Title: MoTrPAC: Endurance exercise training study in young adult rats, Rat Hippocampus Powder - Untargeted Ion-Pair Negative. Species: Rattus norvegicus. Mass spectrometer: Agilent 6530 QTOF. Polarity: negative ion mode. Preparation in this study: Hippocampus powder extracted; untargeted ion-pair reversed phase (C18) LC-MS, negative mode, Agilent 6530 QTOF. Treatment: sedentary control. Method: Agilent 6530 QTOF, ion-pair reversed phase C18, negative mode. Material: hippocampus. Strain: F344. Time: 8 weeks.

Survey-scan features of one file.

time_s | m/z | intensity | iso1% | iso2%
434 | 954.616 | 2.0e3 | - | -
434 | 818.058 | 1.7e3 | - | -
434 | 178.885 | 1.6e3 | - | -
434 | 764.035 | 1.5e3 | - | -
434 | 820.093 | 1.4e3 | - | -
434 | 1132.110 | 1.0e3 | - | -
435 | 644.039 | 4.9e3 | 34 | -
435 | 1016.140 | 2.1e3 | - | -
435 | 726.042 | 1.7e3 | - | -
435 | 1064.626 | 1.6e3 | 85 | -
435 | 820.086 | 1.3e3 | - | -
435 | 612.069 | 1.2e3 | 65 | -
435 | 1016.640 | 1.1e3 | - | -
435 | 880.034 | 1.1e3 | - | -
435 | 798.023 | 1.1e3 | - | -
436 | 766.084 | 1.4e3 | - | -
436 | 842.074 | 1.2e3 | - | -
436 | 826.103 | 1.1e3 | - | -
436 | 902.089 | 9.3e2 | - | -
436 | 660.011 | 9.2e2 | - | -
436 | 823.631 | 9.0e2 | - | -
437 | 322.045 | 3.8e3 | 15 | -
437 | 603.049 | 1.6e3 | - | -
437 | 802.040 | 1.2e3 | - | -
437 | 1083.124 | 9.2e2 | - | -
438 | 747.080 | 3.7e3 | 39 | -
438 | 259.022 | 3.0e3 | - | -
438 | 952.140 | 2.1e3 | 42 | -
438 | 1105.112 | 2.0e3 | - | -
438 | 508.109 | 1.7e3 | - | -
438 | 1023.100 | 1.7e3 | - | -
438 | 629.127 | 1.6e3 | - | -
438 | 790.088 | 1.6e3 | - | -
438 | 1078.088 | 1.0e3 | - | -
438 | 804.101 | 9.1e2 | - | -
439 | 582.075 | 4.3e3 | 28 | -
439 | 1015.162 | 2.4e3 | - | -
439 | 1127.092 | 1.7e3 | 48 | -
439 | 714.094 | 1.7e3 | - | -
439 | 566.104 | 1.6e3 | - | -
439 | 358.949 | 1.6e3 | - | -
439 | 1064.070 | 1.4e3 | - | -
439 | 1042.086 | 1.1e3 | - | -
439 | 1041.061 | 1.0e3 | - | -
440 | 645.095 | 3.4e3 | - | -
440 | 519.051 | 2.7e3 | - | -
440 | 1029.112 | 1.9e3 | - | -
440 | 604.057 | 1.7e3 | - | -
440 | 119.948 | 9.6e2 | - | -
441 | 960.079 | 1.4e3 | - | -
441 | 1037.143 | 1.1e3 | 49 | -
441 | 1065.089 | 9.9e2 | - | -
442 | 966.095 | 1.8e3 | - | -
442 | 173.010 | 1.4e3 | - | -
444 | 422.999 | 1.2e3 | - | -
444 | 505.000 | 1.1e3 | - | -
445 | 463.012 | 1.3e3 | - | -
446 | 116.929 | 2.7e3 | - | -
446 | 1051.948 | 1.7e3 | - | -
446 | 587.004 | 1.1e3 | - | -
449 | 459.031 | 1.3e3 | - | -
450 | 103.004 | 2.7e3 | - | -
450 | 600.973 | 1.7e3 | - | -
451 | 481.002 | 2.5e3 | - | -
451 | 458.074 | 2.1e3 | 31 | -
451 | 606.996 | 1.8e3 | - | -
451 | 75.009 | 1.4e3 | - | -
451 | 711.027 | 1.2e3 | - | -
451 | 733.002 | 1.1e3 | - | -
452 | 474.970 | 1.1e3 | - | -
452 | 552.064 | 1.0e3 | - | -
453 | 229.011 | 3.0e3 | - | -
453 | 350.109 | 1.7e3 | - | -
453 | 580.127 | 1.6e3 | - | -
453 | 476.101 | 1.1e3 | - | -
454 | 512.977 | 1.2e3 | - | -
454 | 132.923 | 1.1e3 | - | -
455 | 599.021 | 1.3e3 | - | -
456 | 61.989 | 3.1e3 | - | -
456 | 473.030 | 2.4e3 | - | -
456 | 592.991 | 1.1e3 | - | -
456 | 451.049 | 1.0e3 | - | -
456 | 586.999 | 9.0e2 | - | -
457 | 511.023 | 2.0e3 | - | -
457 | 187.981 | 1.9e3 | - | -
457 | 591.043 | 1.7e3 | - | -
457 | 709.069 | 1.1e3 | - | -
457 | 755.041 | 1.0e3 | - | -
457 | 443.067 | 9.6e2 | - | -
458 | 465.050 | 4.3e3 | 18 | -
458 | 374.992 | 1.4e3 | - | -
458 | 243.013 | 9.3e2 | - | -
459 | 59.015 | 1.7e3 | - | -
459 | 117.020 | 1.5e3 | - | -
459 | 456.995 | 1.4e3 | - | -
459 | 545.014 | 9.4e2 | - | -
459 | 214.181 | 9.2e2 | - | -
460 | 520.992 | 1.2e3 | - | -
460 | 463.012 | 1.1e3 | - | -
460 | 580.987 | 9.7e2 | - | -
461 | 130.945 | 3.7e3 | - | -
461 | 608.118 | 2.3e3 | - | -
461 | 622.119 | 2.3e3 | - | -
461 | 630.100 | 1.5e3 | - | -
461 | 644.099 | 1.5e3 | - | -
461 | 467.040 | 1.1e3 | - | -
462 | 400.080 | 2.7e3 | - | -
462 | 325.015 | 1.9e3 | - | -
462 | 482.083 | 1.6e3 | - | -
462 | 602.998 | 1.4e3 | - | -
462 | 141.017 | 1.1e3 | - | -
462 | 115.921 | 9.5e2 | - | -
463 | 660.110 | 2.4e3 | - | -
463 | 438.994 | 1.6e3 | - | -
463 | 682.092 | 1.4e3 | - | -
463 | 607.022 | 1.3e3 | - | -
463 | 423.027 | 1.1e3 | - | -
463 | 191.019 | 1.0e3 | - | -
463 | 636.148 | 9.2e2 | - | -
463 | 496.191 | 9.1e2 | - | -
464 | 503.042 | 2.7e3 | - | -
464 | 489.040 | 2.0e3 | - | -
464 | 363.008 | 1.6e3 | - | -
464 | 481.059 | 1.6e3 | - | -
464 | 801.063 | 1.3e3 | - | -
464 | 823.045 | 1.3e3 | - | -
464 | 852.975 | 1.2e3 | - | -
464 | 1041.030 | 9.2e2 | - | -
465 | 541.034 | 2.6e3 | - | -
465 | 563.013 | 1.7e3 | - | -
465 | 993.039 | 1.4e3 | 54 | -
465 | 1052.949 | 1.0e3 | - | -
465 | 985.011 | 9.6e2 | - | -
465 | 830.108 | 9.4e2 | - | -
466 | 451.003 | 3.6e3 | - | -
466 | 548.097 | 2.7e3 | 32 | -
466 | 711.031 | 2.6e3 | - | -
466 | 78.960 | 1.7e3 | - | -
466 | 924.992 | 1.5e3 | - | -
466 | 570.078 | 1.4e3 | - | -
466 | 1116.978 | 1.2e3 | - | -
466 | 512.968 | 1.1e3 | - | -
466 | 358.948 | 1.0e3 | - | -
467 | 168.991 | 3.6e3 | - | -
467 | 96.970 | 3.6e3 | - | -
467 | 621.000 | 3.4e3 | - | -
467 | 903.006 | 2.0e3 | - | -
467 | 642.982 | 1.9e3 | - | -
467 | 733.014 | 1.7e3 | - | -
467 | 812.982 | 1.3e3 | - | -
467 | 472.987 | 1.3e3 | - | -
467 | 722.948 | 1.3e3 | - | -
467 | 834.962 | 1.2e3 | - | -
467 | 570.959 | 1.1e3 | - | -
467 | 695.020 | 1.0e3 | - | -
467 | 1015.029 | 9.6e2 | - | -
467 | 480.927 | 9.4e2 | - | -
467 | 681.024 | 9.4e2 | - | -
468 | 338.988 | 4.6e3 | - | -
468 | 530.970 | 3.1e3 | - | -
468 | 360.971 | 2.7e3 | - | -
468 | 552.949 | 1.9e3 | - | -
468 | 1094.989 | 1.1e3 | - | -
468 | 790.995 | 9.1e2 | - | -
469 | 508.986 | 1.4e3 | - | -
470 | 268.916 | 4.2e3 | - | -
471 | 775.038 | 3.1e3 | - | -
471 | 797.020 | 2.8e3 | - | -
471 | 706.989 | 2.5e3 | - | -
471 | 967.018 | 2.3e3 | 31 | -
471 | 553.047 | 1.7e3 | - | -
471 | 876.992 | 1.6e3 | - | -
471 | 1068.963 | 1.2e3 | - | -
471 | 957.970 | 1.1e3 | - | -
471 | 1137.015 | 1.1e3 | - | -
471 | 865.068 | 1.0e3 | - | -
472 | 685.006 | 4.0e3 | 28 | -
472 | 345.010 | 3.8e3 | - | -
472 | 511.037 | 3.0e3 | - | -
472 | 599.986 | 2.3e3 | - | -
472 | 1053.004 | 2.1e3 | - | -
472 | 1121.053 | 2.0e3 | - | -
472 | 536.991 | 1.9e3 | - | -
472 | 449.057 | 1.7e3 | - | -
472 | 855.008 | 1.7e3 | 51 | -
472 | 469.229 | 1.4e3 | - | -
472 | 1099.071 | 1.3e3 | - | -
472 | 612.983 | 1.3e3 | - | -
472 | 1143.036 | 1.3e3 | - | -
472 | 1046.987 | 1.2e3 | 66 | -
472 | 1179.040 | 9.6e2 | - | -
472 | 791.965 | 9.3e2 | - | -
473 | 929.074 | 4.4e3 | 37 | -
473 | 605.040 | 3.9e3 | 24 | -
473 | 1031.025 | 3.8e3 | 27 | 21
473 | 1185.060 | 3.8e3 | 42 | -
473 | 685.011 | 3.5e3 | 32 | -
473 | 422.954 | 3.1e3 | - | -
473 | 983.993 | 2.2e3 | - | -
473 | 429.987 | 1.7e3 | - | -
